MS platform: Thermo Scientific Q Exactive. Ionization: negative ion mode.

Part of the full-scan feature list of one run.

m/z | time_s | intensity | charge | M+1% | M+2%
484.920 | 1050 | 2.5e5 | - | - | -
704.919 | 1050 | 2.4e5 | - | - | -
130.087 | 1050 | 2.3e5 | - | - | -
428.940 | 1050 | 2.3e5 | - | - | -
338.968 | 1050 | 2.3e5 | - | - | -
236.065 | 1050 | 2.3e5 | - | - | -
99.038 | 1050 | 2.2e5 | - | - | -
159.965 | 1050 | 2.1e5 | - | - | -
690.923 | 1050 | 1.8e5 | - | - | -
248.996 | 1050 | 1.8e5 | - | - | -
384.950 | 1050 | 9.4e5 | - | - | -
166.983 | 1050 | 8.6e5 | - | - | -
376.963 | 1050 | 8.2e5 | - | - | -
466.953 | 1050 | 8.1e5 | - | - | -
227.005 | 1050 | 2.8e5 | - | - | -
159.992 | 1050 | 2.2e5 | - | - | -
540.912 | 1050 | 1.9e5 | - | - | -
654.919 | 1050 | 1.7e5 | - | - | -
608.919 | 1050 | 1.6e5 | - | - | -
274.960 | 1050 | 1.3e5 | - | - | -
113.025 | 1050 | 1.3e5 | - | - | -
520.945 | 1050 | 1.3e5 | - | - | -
526.918 | 1050 | 1.3e5 | - | - | -
532.925 | 1051 | 3.7e5 | - | - | -
556.943 | 1051 | 2.0e5 | - | - | -
400.924 | 1051 | 1.4e5 | - | - | -
158.970 | 1051 | 8.5e5 | - | - | -
510.943 | 1051 | 3.4e5 | - | - | -
137.996 | 1051 | 3.3e5 | - | - | -
245.997 | 1051 | 2.8e5 | - | - | -
264.008 | 1051 | 2.8e5 | - | - | -
318.922 | 1051 | 2.2e5 | - | - | -
578.952 | 1051 | 1.4e5 | - | - | -
600.933 | 1051 | 1.3e5 | - | - | -
128.005 | 1051 | 1.2e5 | - | - | -
368.919 | 1051 | 6.4e5 | - | - | -
276.950 | 1051 | 5.7e5 | - | - | -
114.980 | 1051 | 5.4e5 | - | - | -
162.940 | 1051 | 5.0e5 | - | - | -
360.932 | 1051 | 4.6e5 | - | - | -
450.922 | 1051 | 4.4e5 | - | - | -
278.929 | 1051 | 4.0e5 | - | - | -
196.994 | 1051 | 3.5e5 | - | - | -
386.942 | 1051 | 3.5e5 | - | - | -
330.964 | 1051 | 2.8e5 | - | - | -
346.937 | 1051 | 2.6e5 | - | - | -
392.938 | 1051 | 2.6e5 | - | - | -
166.993 | 1051 | 2.4e5 | - | - | -
402.916 | 1051 | 2.2e5 | - | - | -
154.947 | 1051 | 2.1e5 | - | - | -
100.004 | 1051 | 2.0e5 | - | - | -
264.934 | 1051 | 1.8e5 | - | - | -
436.927 | 1051 | 1.6e5 | - | - | -
151.040 | 1051 | 1.5e5 | - | - | -
458.909 | 1051 | 1.2e5 | - | - | -
434.948 | 1052 | 8.7e5 | - | - | -
181.087 | 1052 | 2.3e5 | - | - | -
320.913 | 1052 | 2.2e5 | - | - | -
329.979 | 1052 | 2.0e5 | - | - | -
474.940 | 1052 | 1.7e5 | - | - | -
326.909 | 1052 | 1.6e5 | - | - | -
470.924 | 1052 | 1.5e5 | - | - | -
482.927 | 1052 | 1.5e5 | - | - | -
408.912 | 1052 | 1.4e5 | - | - | -
109.041 | 1052 | 3.8e5 | - | - | -
388.922 | 1052 | 2.0e5 | - | - | -
136.051 | 1052 | 1.7e5 | - | - | -
96.939 | 1052 | 1.6e5 | - | - | -
83.025 | 1052 | 7.9e5 | - | - | -
172.958 | 1052 | 6.2e5 | - | - | -
101.981 | 1052 | 5.5e5 | - | - | -
91.030 | 1052 | 3.2e5 | - | - | -
354.924 | 1052 | 2.1e5 | - | - | -
145.971 | 1052 | 1.8e5 | - | - | -
132.057 | 1052 | 1.6e5 | - | - | -
192.957 | 1052 | 1.5e5 | - | - | -
118.041 | 1052 | 1.4e5 | - | - | -
256.921 | 1052 | 1.4e5 | - | - | -
134.036 | 1052 | 1.2e5 | - | - | -
242.965 | 1052 | 1.2e5 | - | - | -
258.986 | 1053 | 8.6e5 | - | - | -
87.045 | 1053 | 5.4e5 | - | - | -
304.939 | 1053 | 5.0e5 | - | - | -
248.985 | 1053 | 2.7e5 | - | - | -
376.907 | 1053 | 1.8e5 | - | - | -
100.004 | 1053 | 1.7e5 | - | - | -
247.976 | 1053 | 1.6e5 | - | - | -
280.968 | 1053 | 1.5e5 | - | - | -
232.979 | 1053 | 1.2e5 | - | - | -
222.943 | 1053 | 1.2e5 | - | - | -
116.929 | 1053 | 9.0e5 | - | - | -
286.916 | 1053 | 6.0e5 | - | - | -
76.970 | 1053 | 2.8e5 | - | - | -
162.077 | 1053 | 1.3e5 | - | - | -
158.939 | 1053 | 2.5e5 | - | - | -
244.963 | 1053 | 2.2e5 | - | - | -
144.975 | 1054 | 9.7e5 | - | - | -
240.947 | 1054 | 7.2e5 | - | - | -
310.935 | 1054 | 5.8e5 | - | - | -
201.020 | 1054 | 3.1e5 | - | - | -
244.905 | 1054 | 3.0e5 | - | - | -
178.934 | 1054 | 2.9e5 | - | - | -
310.877 | 1054 | 1.5e5 | - | - | -
181.091 | 1054 | 1.2e5 | - | - | -
180.977 | 1054 | 1.2e5 | - | - | -
73.029 | 1055 | 8.3e5 | - | - | -
306.919 | 1055 | 3.1e5 | - | - | -
99.038 | 1055 | 2.2e5 | - | - | -
261.979 | 1055 | 2.1e5 | - | - | -
264.908 | 1055 | 2.0e5 | - | - | -
181.087 | 1055 | 1.6e5 | - | - | -
248.960 | 1055 | 2.7e5 | - | - | -
80.012 | 1055 | 1.5e5 | - | - | -
268.924 | 1055 | 1.4e5 | - | - | -
228.931 | 1055 | 9.2e5 | - | - | -
87.045 | 1055 | 4.1e5 | - | - | -
164.978 | 1055 | 2.4e5 | - | - | -
180.932 | 1055 | 1.5e5 | - | - | -
188.939 | 1055 | 1.0e6 | - | - | -
95.980 | 1055 | 3.4e5 | - | - | -
255.233 | 1055 | 2.6e5 | - | - | -
205.974 | 1055 | 1.8e5 | - | - | -
85.999 | 1056 | 6.4e5 | - | - | -
101.061 | 1056 | 5.4e5 | - | - | -
294.903 | 1056 | 3.2e5 | - | - | -
91.030 | 1056 | 2.1e5 | - | - | -
97.001 | 1056 | 2.1e5 | - | - | -
272.921 | 1056 | 2.0e5 | - | - | -
107.036 | 1056 | 2.0e5 | - | - | -
99.039 | 1056 | 1.8e5 | - | - | -
206.950 | 1056 | 1.8e5 | - | - | -
87.045 | 1056 | 4.1e5 | - | - | -
126.905 | 1056 | 3.9e5 | - | - | -
198.965 | 1056 | 3.6e5 | - | - | -
92.975 | 1056 | 3.1e5 | - | - | -
150.002 | 1056 | 1.4e5 | - | - | -
121.031 | 1056 | 3.7e5 | - | - | -
120.038 | 1057 | 4.9e5 | - | - | -
179.976 | 1057 | 2.2e5 | - | - | -
100.004 | 1057 | 1.8e5 | - | - | -
133.014 | 1057 | 1.7e5 | - | - | -
177.983 | 1057 | 1.4e5 | - | - | -
227.201 | 1057 | 1.4e5 | - | - | -
113.025 | 1057 | 1.2e5 | - | - | -
85.999 | 1057 | 5.7e5 | - | - | -
136.991 | 1057 | 1.3e5 | - | - | -
152.035 | 1058 | 1.3e5 | - | - | -
143.108 | 1058 | 5.5e5 | - | - | -
101.061 | 1058 | 4.7e5 | - | - | -
224.916 | 1058 | 4.2e5 | - | - | -
250.939 | 1058 | 1.2e5 | - | - | -
144.975 | 1059 | 9.7e5 | - | - | -
73.029 | 1059 | 8.8e5 | - | - | -
91.030 | 1059 | 1.9e5 | - | - | -
111.020 | 1059 | 1.6e5 | - | - | -
182.988 | 1059 | 2.2e5 | - | - | -
157.123 | 1060 | 6.7e5 | - | - | -
95.980 | 1060 | 3.4e5 | - | - | -
101.061 | 1060 | 5.5e5 | - | - | -
98.974 | 1060 | 2.8e5 | - | - | -
97.000 | 1060 | 2.3e5 | - | - | -
178.963 | 1060 | 2.3e5 | - | - | -
85.999 | 1060 | 6.3e5 | - | - | -
118.952 | 1060 | 2.7e5 | - | - | -
159.009 | 1060 | 1.2e5 | - | - | -
76.970 | 1060 | 3.0e5 | - | - | -
100.004 | 1060 | 1.8e5 | - | - | -
87.045 | 1061 | 4.4e5 | - | - | -
143.071 | 1061 | 1.7e5 | - | - | -
72.009 | 1061 | 2.4e5 | - | - | -
214.939 | 1061 | 2.4e5 | - | - | -
194.906 | 1061 | 1.7e5 | - | - | -
260.892 | 1061 | 1.5e5 | - | - | -
99.039 | 1061 | 1.3e5 | - | - | -
112.986 | 1061 | 8.4e5 | - | - | -
171.139 | 1061 | 3.7e5 | - | - | -
129.092 | 1061 | 3.0e5 | - | - | -
97.001 | 1061 | 1.9e5 | - | - | -
85.029 | 1061 | 1.7e5 | - | - | -
101.024 | 1062 | 4.0e5 | 1 | 4 | -
180.952 | 1062 | 3.1e5 | - | - | -
134.973 | 1062 | 5.2e5 | - | - | -
158.944 | 1062 | 1.7e5 | - | - | -
129.056 | 1062 | 3.3e5 | - | - | -
136.962 | 1062 | 1.9e5 | - | - | -
216.928 | 1063 | 6.3e5 | - | - | -
95.980 | 1063 | 4.0e5 | - | - | -
98.974 | 1063 | 3.1e5 | - | - | -
98.025 | 1063 | 2.3e5 | - | - | -
97.000 | 1063 | 2.5e5 | - | - | -
101.981 | 1063 | 1.8e5 | - | - | -
99.038 | 1063 | 1.4e5 | - | - | -
71.013 | 1064 | 1.5e5 | - | - | -
87.045 | 1064 | 4.4e5 | - | - | -
138.020 | 1064 | 3.7e5 | - | - | -
233.154 | 1064 | 1.3e5 | - | - | -
199.170 | 1065 | 2.6e5 | - | - | -
140.965 | 1065 | 9.6e5 | - | - | -
109.041 | 1065 | 3.3e5 | - | - | -
98.975 | 1065 | 1.7e5 | - | - | -
